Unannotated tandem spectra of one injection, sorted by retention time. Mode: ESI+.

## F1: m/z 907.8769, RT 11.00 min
strong (>30%): 634.5803 608.5630 607.5566 606.5501 605.5437 578.5155 59.0633
medium (5-30%): 904.9243 633.5793 625.5117 604.5323 603.5281 580.5337 579.5313 577.5169 552.5011
weak (<5%): 890.8120 620.5653 619.5652

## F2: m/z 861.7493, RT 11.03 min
strong (>30%): 676.6263 604.5352 576.5097
medium (5-30%): 844.7850 762.5846 603.5377 602.5165 590.5256 578.5380 578.5184 577.5222 575.5231 575.5015 564.5117 563.5496 562.4889 548.4770 184.0750 59.0624
weak (<5%): 588.5034 561.4659 547.4644

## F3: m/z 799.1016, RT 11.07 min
strong (>30%): 605.0745 411.0459 217.0179
medium (5-30%): 799.1008
weak (<5%): 587.0623 393.0366

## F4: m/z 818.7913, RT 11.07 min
strong (>30%): 818.7912 760.5826 633.5784 547.5408 547.4691 184.0740
medium (5-30%): 801.7640 801.6977 703.6558 575.5668 575.5018 573.5637 573.4879 561.5625 559.5461 545.5264 521.5198 521.4507 519.5111 519.4351 237.2195 185.0767

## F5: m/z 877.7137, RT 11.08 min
strong (>30%): 604.5352 578.5196 577.5155
medium (5-30%): 603.5303
weak (<5%): 877.7135 874.9683 860.7709 692.6470 606.5479 605.5429 580.5357 579.5240 576.5021 575.5012 265.2516

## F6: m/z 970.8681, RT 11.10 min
strong (>30%): 970.8720
medium (5-30%): 953.8499 673.6080 671.5934 601.5121 599.5014
weak (<5%): 952.9370 935.8586 912.8007 911.7948 888.7946 885.7841 675.6289 657.5692 647.6094 643.5614 630.6110 619.5641 615.5344 602.3152 573.4846 184.0742

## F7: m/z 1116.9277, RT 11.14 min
strong (>30%): 730.5706 480.3077 339.2906
medium (5-30%): 392.2938
weak (<5%): 1116.9191 1082.0002 922.7056 843.7452 729.5520 712.5490

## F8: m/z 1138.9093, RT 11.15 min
strong (>30%): 1138.9044 752.5534 502.2888
medium (5-30%): 459.2462
weak (<5%): 414.2716 339.2910 195.0355 164.0086

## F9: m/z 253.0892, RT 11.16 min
strong (>30%): 195.0362 116.9687 59.0634
medium (5-30%): 253.0878 134.9794
weak (<5%): 193.0028 152.9892 150.9570 114.9524 88.9374

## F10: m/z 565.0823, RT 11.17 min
strong (>30%): 371.0540
medium (5-30%): 565.0802 329.0064 310.9977 195.0365
weak (<5%): 353.0417 295.0026 268.9487 116.9686

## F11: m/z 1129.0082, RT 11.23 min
strong (>30%): 1129.0049
medium (5-30%): 857.7512 855.7385 829.7263 603.5280 601.5157 577.5173 575.5012 573.4854
weak (<5%): 1125.3184 1111.9792 883.7563 837.7141 831.7371 827.7035 687.6328 599.5042 551.5051 549.4832 547.4672 237.0857

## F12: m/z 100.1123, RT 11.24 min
strong (>30%): 100.1145 83.0878 55.0575
weak (<5%): 59.0632 53.0429

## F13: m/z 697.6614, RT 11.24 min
strong (>30%): 697.6699 599.4954 59.0623
medium (5-30%): 599.4782 582.5613 577.5178 503.4121 369.3475
weak (<5%): 617.5392

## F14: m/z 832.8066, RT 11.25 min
strong (>30%): 832.8055 561.5604 535.5405
medium (5-30%): 717.6747 589.5914 559.5438 533.5298
weak (<5%): 815.7910 815.6532 774.6250 774.5433 691.6450 647.6027 587.5734 575.5677 573.5494 533.4648 517.5031 503.4714 257.2466 184.0732 125.1389

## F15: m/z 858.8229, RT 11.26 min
strong (>30%): 858.8223 561.5596 559.5443
medium (5-30%): 841.7962 587.5712 184.0734
weak (<5%): 798.6017 798.5174 773.5258 738.5743 717.6711 603.5432 601.5781 594.4381 587.5240 585.5597 575.5028 563.5772 517.4996 370.3495 369.3525 265.2489

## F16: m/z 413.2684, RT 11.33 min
strong (>30%): 413.2654 293.0037 232.9824
medium (5-30%): 396.3985 353.0236 325.3314 324.3236 301.1429 250.9954 195.0364
weak (<5%): 395.3993 383.7501 353.0499 339.3429 311.0193 219.0881 219.0200 218.0217 217.0216 148.8866 146.8718 100.1111

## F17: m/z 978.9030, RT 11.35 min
strong (>30%): 978.8964
medium (5-30%): 919.7054 88.0773
weak (<5%): 943.7858 934.6718 896.7410 896.7089 896.6744 893.6718 795.7068 795.6865 784.5295 773.7206 696.5951 184.0773 59.0648

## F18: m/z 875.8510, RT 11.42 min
strong (>30%): 690.6461 604.5363 602.5218 576.5051 575.5035
medium (5-30%): 858.7639 689.6425 603.5332 601.5159 578.5216 577.5193 184.0734 59.0625
weak (<5%): 265.2530 185.0766

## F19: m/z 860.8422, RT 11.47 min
strong (>30%): 860.8408 589.5900 561.5591
medium (5-30%): 843.8135 675.6266 587.5732 575.5751 563.5758 533.5284
weak (<5%): 761.5901 603.6044 575.5041 573.5613 563.5088 561.4823 545.5256 531.5101 519.5140 517.4948 505.4974 265.2544 184.0734

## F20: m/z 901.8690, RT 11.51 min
strong (>30%): 604.5350 602.5176 601.5171
medium (5-30%): 884.7786 603.5339 184.0727
weak (<5%): 898.8451 866.7651 716.6741 630.5649 627.5402 602.5851 591.5679 574.4953 185.0773 59.0630

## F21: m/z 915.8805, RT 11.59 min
strong (>30%): 915.8790
medium (5-30%): 59.0629
weak (<5%): 879.8041 879.7310 833.6131 602.5160

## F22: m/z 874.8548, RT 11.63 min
strong (>30%): 689.6407 603.6040 603.5315 601.5154 577.5134 575.5018
medium (5-30%): 857.7515 589.5904 575.5707 533.5273 184.0727
weak (<5%): 857.8148 617.6177 602.5209 576.5084 574.4883 547.5436 531.5115 519.5144 339.2876 265.2524 185.0759

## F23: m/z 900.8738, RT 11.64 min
strong (>30%): 603.5311 601.5172
medium (5-30%): 883.7725 184.0733
weak (<5%): 883.8408 865.7481 715.6487 629.6169 603.6052 601.5889 575.4979 559.5430

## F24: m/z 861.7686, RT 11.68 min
strong (>30%): 861.7579
medium (5-30%): 676.6257 59.0633
weak (<5%): 844.7645 835.6575 825.5365 689.6046 675.6218 662.6094 602.5170 590.5903 590.5233 589.5092 576.5095 576.4998 575.4959 564.4976 563.5339 562.4958 561.4761 217.0259 184.0751

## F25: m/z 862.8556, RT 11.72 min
strong (>30%): 862.8546 591.6046
medium (5-30%): 603.6074 589.5892 577.5910 575.5735 563.5744 547.5419 535.5417 533.5267 519.5112
weak (<5%): 860.0711 845.8275 617.6203 605.6190 563.5057 561.5562 549.5596 521.5226 507.5143 505.4945 313.3077

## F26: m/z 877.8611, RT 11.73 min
strong (>30%): 604.5333 578.5182 577.5142
medium (5-30%): 692.6545 603.5300
weak (<5%): 860.7662 691.6498 690.6423 606.5468 605.5399 604.6126 603.5992 590.5909 580.5337 579.5314 576.5034 575.4979

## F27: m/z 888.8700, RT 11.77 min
strong (>30%): 888.8674 617.6172 589.5861
medium (5-30%): 703.6545 603.6046 561.5570 547.5412 533.5259
weak (<5%): 871.8399 631.6338 615.6066 603.5257 601.5867 591.6049 589.5173 575.5726 573.5591 559.5371 545.5246 531.5144 184.0717 59.0629

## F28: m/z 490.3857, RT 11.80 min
strong (>30%): 296.1515 238.0903 237.0789 195.0364 100.1128
medium (5-30%): 481.8157 432.1129 430.1436 405.1343 307.1808 296.1942 238.0793 196.0375 195.0478 116.9704 83.0835
weak (<5%): 296.1116 232.9808

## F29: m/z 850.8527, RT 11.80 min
strong (>30%): 850.8481 577.5898 577.5162 551.4991
medium (5-30%): 591.6049 579.5267 578.5256 576.5139 563.5779 550.4866 549.5591 535.5444 521.5259 507.5113
weak (<5%): 848.0568 833.8319 815.6772 799.6215 605.6162 576.4932 575.5064 549.4901

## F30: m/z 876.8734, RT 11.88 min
strong (>30%): 876.8624 605.6224 603.5325 577.5165
medium (5-30%): 691.6503 617.6188 603.6069 591.6036 589.5902 577.5887 576.5042 561.5582 547.5446 533.5283
weak (<5%): 859.7655 690.6436 619.6377 605.5393 579.5256 575.5012 549.5643 535.5444

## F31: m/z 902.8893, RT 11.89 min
strong (>30%): 603.5321
medium (5-30%): 631.6362 617.6222 603.6039 602.5190 561.5577
weak (<5%): 885.8537 885.7879 844.6741 717.6714 605.6238 605.5467 604.5386 601.5149 589.5896 575.5702 573.5596 559.5418 547.5433 533.5327 265.2506 184.0731

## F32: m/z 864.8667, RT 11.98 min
strong (>30%): 864.8714 591.6053
medium (5-30%): 605.6213 577.5886 563.5752 549.5587 535.5435 521.5285
weak (<5%): 847.8544 805.5692 782.5618 681.5772 619.6396 591.5345 577.5170 565.5311 507.5138 493.4986 327.3274 313.3102 299.2972 59.0633

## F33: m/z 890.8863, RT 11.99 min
strong (>30%): 890.8871
medium (5-30%): 619.6368 617.6216 605.6209 603.6071 591.6034 575.5747 561.5601 547.5431
weak (<5%): 873.8596 803.5463 633.6487 631.6349 591.5400 589.5903 577.5872 563.5743 549.5587 535.5428 533.5286 519.5120 59.0629

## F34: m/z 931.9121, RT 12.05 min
strong (>30%): 931.9119
medium (5-30%): 873.7098 59.0629
weak (<5%): 872.7082 849.6965 632.5694 631.5624 604.5334 603.5323 184.0730 100.1131

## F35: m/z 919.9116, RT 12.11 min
strong (>30%): 919.9067
medium (5-30%): 837.6810 832.5934 59.0640
weak (<5%): 902.9036 878.7170 860.6161 859.5945 858.0432 856.5121 838.6348 832.5579 778.5873 754.5827 654.6107 648.6750 620.6163 619.5978 589.5807 574.5497 549.3337 88.0771

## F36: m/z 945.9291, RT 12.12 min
strong (>30%): 945.9266
medium (5-30%): 59.0626
weak (<5%): 942.7783 887.7197 885.6420 838.6838 832.5785 831.7703 798.5627 783.5800 751.5463 751.5131 657.6600 184.0763 88.0787

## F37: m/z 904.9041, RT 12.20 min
strong (>30%): 904.9006
medium (5-30%): 633.6523 631.6356 619.6378 617.6224 605.6188 605.5422 604.5359 603.5323 589.5889 575.5740 561.5565
weak (<5%): 887.8746 645.6542 603.6005 591.6016 577.5918 577.5178 563.5717 549.5604 547.5424 533.5254

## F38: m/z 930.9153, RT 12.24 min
strong (>30%): 930.9150 872.7039
medium (5-30%): 913.8919 659.6683 645.6498 631.6350 631.5648 603.6014 603.5288 589.5875 587.5735 575.5735 561.5567 184.0732
weak (<5%): 617.6182 615.6061 601.5891 573.5577 559.5481 547.5412 533.5270 100.1134

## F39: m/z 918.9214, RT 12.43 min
strong (>30%): 918.9169 575.5721
medium (5-30%): 831.5826 647.6673 619.6364 589.5905 561.5590
weak (<5%): 901.8942 836.6655 659.6694 645.6530 633.6508 631.6356 617.6261 605.6197 603.6057 591.6048 577.5900 563.5750 547.5422 533.5261 59.0629

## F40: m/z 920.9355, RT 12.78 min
strong (>30%): 920.9329 577.5884 563.5735
medium (5-30%): 835.6678 647.6686 633.6505 591.6055 549.5574
weak (<5%): 903.9208 861.6221 860.5896 838.7152 838.6796 838.6310 833.5784 776.6034 661.6782 652.5848 619.6343 605.6196 535.5458 327.3232

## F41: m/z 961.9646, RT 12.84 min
strong (>30%): 961.9584
medium (5-30%): 879.7363 59.0630
weak (<5%): 944.7933 926.7897 903.7524 901.6599 874.6506 857.6538 837.6944 754.5506 689.6513

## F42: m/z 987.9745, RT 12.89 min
strong (>30%): 987.9747
medium (5-30%): 59.0625
weak (<5%): 905.7905 905.7497 184.0739

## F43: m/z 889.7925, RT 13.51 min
strong (>30%): 889.7922
medium (5-30%): 853.5599 704.6610 59.0625
weak (<5%): 829.5472 829.4991 804.5606 802.5377 790.5802 782.5652 742.4827 742.4521 703.6588 690.6497 605.5466 590.5247 589.5134 184.0691

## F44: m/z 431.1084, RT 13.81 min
strong (>30%): 237.0829 195.0357
medium (5-30%): 431.1103 116.9681
weak (<5%): 152.9886 134.9788

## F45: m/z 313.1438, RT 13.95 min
strong (>30%): 313.1429 149.0231 91.0553
medium (5-30%): 296.2305 296.1944 295.0836 269.0349 267.0911 239.0706 226.9884 217.0196 205.0860 187.0303 105.0288 59.0632
weak (<5%): 295.1912 285.1011 284.0958 278.2197 277.2169 121.0276 62.9843

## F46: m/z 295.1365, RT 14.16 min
strong (>30%): 237.0831 195.0359 116.9682
medium (5-30%): 134.9784
weak (<5%): 295.1374 196.0388 152.9890 114.9526 59.0629

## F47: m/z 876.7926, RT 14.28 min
strong (>30%): 876.7959 691.6484 603.5331 577.5165
medium (5-30%): 690.6482
weak (<5%): 859.7789 689.6392 605.5413 604.5405 602.5285 579.5294 578.5205 576.5058 575.4999 265.2527

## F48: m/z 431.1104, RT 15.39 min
strong (>30%): 237.0828 195.0358
medium (5-30%): 431.1112 116.9681
weak (<5%): 152.9888 134.9788

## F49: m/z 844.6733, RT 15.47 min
strong (>30%): 844.6752
medium (5-30%): 659.5958 184.0734
weak (<5%): 573.4801

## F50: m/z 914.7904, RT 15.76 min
strong (>30%): 914.8000
medium (5-30%): 851.4724 827.5629
weak (<5%): 856.5061 854.5549 854.5205 854.4879 854.4669 827.5960 826.5726 774.5297 195.0327 59.0630

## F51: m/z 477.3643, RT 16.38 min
strong (>30%): 477.3621 417.0687 417.0427 416.9778 372.9407 314.9846 283.2206 217.0141 195.0331 59.0623
medium (5-30%): 460.2891 442.3202 398.8456 395.0720 373.1369 356.9288 345.0990 312.9622 298.8843 254.8919 241.1037 223.0287

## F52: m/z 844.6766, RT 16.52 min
strong (>30%): 844.6760
medium (5-30%): 659.5968 184.0730
weak (<5%): 573.4857

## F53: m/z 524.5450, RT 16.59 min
strong (>30%): 524.5499
medium (5-30%): 507.5235 436.4511
weak (<5%): 453.4765 450.4662 330.3347

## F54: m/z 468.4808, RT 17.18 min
strong (>30%): 451.4607 380.3877
medium (5-30%): 397.4157
weak (<5%): 451.3596 394.3897 72.0827

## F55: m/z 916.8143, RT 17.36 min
strong (>30%): 916.8109
medium (5-30%): 856.5107 853.5585 829.5647 821.4705 59.0627
weak (<5%): 899.5432 899.5126 881.5621 863.5405 856.9269 851.5231 839.4724 831.5731 749.4695 722.5101 605.5511 569.1871

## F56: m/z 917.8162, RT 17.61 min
strong (>30%): 917.8234
medium (5-30%): 835.6646 59.0628
weak (<5%): 864.5605 857.5502 857.5226 854.5056 852.5267 832.5882 830.5729 830.5421 822.4655 822.4460 776.5815 723.5025

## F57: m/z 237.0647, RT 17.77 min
strong (>30%): 195.0365 116.9685
medium (5-30%): 134.9788 88.9374
weak (<5%): 177.0252 158.9968 152.9890 114.9522 98.9762 92.9324

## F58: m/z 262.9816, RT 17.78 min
strong (>30%): 262.9827 104.9931
medium (5-30%): 203.1124 203.0756 180.9789 162.0047 143.0560 143.0195 101.9506 101.0089 82.9993
weak (<5%): 220.9705 204.9771 203.0361 195.0367 161.0668 161.0295 159.0334 142.9771 111.0045 105.0290 98.9761

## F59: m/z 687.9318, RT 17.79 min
strong (>30%): 687.9316
medium (5-30%): 685.7535 679.4238 678.9156 177.1111 133.0850
weak (<5%): 679.3613 669.7247 628.1313 628.0145 627.9244 609.8186 503.7753 479.0378 398.2396 266.1703 243.1594 238.9926 199.1222 168.1047 89.0599 87.0459

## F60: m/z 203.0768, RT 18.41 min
strong (>30%): 143.0550 143.0188 101.0089 82.9986
medium (5-30%): 203.0781 186.1177 185.0913 173.1076 167.0827 161.0654 161.0258 155.0800 142.0349 125.0720 119.0188 111.0039
weak (<5%): 167.0939 162.0011 161.0915 125.0262 96.0665 95.0616

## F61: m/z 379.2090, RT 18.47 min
strong (>30%): 258.9620 256.9644 214.9533
medium (5-30%): 318.9996 275.0109 257.9650 257.0005 232.9655 216.9504 196.9433 172.9426 154.9328
weak (<5%): 318.9565 298.9559 280.0925 276.9740 274.9745 260.9583 220.9429 198.9568 149.0236 98.9763

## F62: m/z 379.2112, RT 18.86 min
strong (>30%): 258.9627 214.9536
medium (5-30%): 318.9988 275.0114 257.9687 257.0011 256.9641 232.9641 196.9433 172.9439 154.9333 149.0240
weak (<5%): 318.9612 280.0972 279.0950 276.9729 274.9801 260.9586 220.9447 216.9506 198.9571 98.9763

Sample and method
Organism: Mus musculus
Genotype: wild type
Time: 36 weeks of age
Material: sciatic nerve
Method: QTOF positive mode
Treatment: control diet
Strain: BL6 (C57BL/6J)
Project: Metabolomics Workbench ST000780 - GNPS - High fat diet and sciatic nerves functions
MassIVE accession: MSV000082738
